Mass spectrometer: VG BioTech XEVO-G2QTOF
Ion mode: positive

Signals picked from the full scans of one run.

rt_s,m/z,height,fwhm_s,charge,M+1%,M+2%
336,488.170,1.4e2,3,-,-,-
336,460.173,1.4e2,2,-,-,-
342,491.168,1.7e2,4,-,-,-
342,512.200,5.8e1,2,-,-,-
343,509.184,1.0e3,2,-,-,-
343,491.178,1.0e2,5,-,-,-
343,527.192,3.8e2,2,-,-,-
343,463.174,1.4e2,7,-,-,-
343,511.194,1.2e2,3,-,-,-
345,529.208,6.3e1,3,-,-,-
350,483.201,2.0e3,8,1,32,-
350,447.190,4.6e1,8,-,-,-
351,485.215,1.7e2,3,-,-,-
351,429.145,4.7e1,8,-,-,-
351,465.183,1.4e2,8,-,-,-
352,175.113,4.4e1,7,-,-,-
354,465.203,1.1e2,5,-,-,-
356,447.190,4.6e1,8,-,-,-
356,197.096,3.1e1,6,-,-,-
362,491.170,8.6e2,4,1,18,-
375,493.188,1.2e2,5,-,-,-
382,509.175,1.8e2,5,-,-,-
397,465.193,2.2e1,4,-,-,-
397,147.078,7.0e1,2,-,-,-
398,493.184,9.3e2,4,1,34,-
398,187.078,1.4e2,5,-,-,-
463,494.200,1.4e2,2,-,-,-
463,511.196,2.0e3,3,1,27,-
463,493.182,5.1e2,4,1,32,-
463,475.183,9.0e1,4,-,-,-
463,451.171,4.0e1,4,-,-,-
464,1021.381,6.2e2,4,1,79,31
464,493.193,2.8e2,3,-,-,-
548,184.071,2.5e2,2,-,-,-
656,93.073,4.9e1,5,-,-,-
665,93.067,6.0e1,11,-,-,-
670,224.166,5.5e2,11,-,-,-
670,226.176,5.4e1,9,-,-,-
671,224.162,3.9e2,15,-,-,-
672,93.070,8.7e1,4,-,-,-
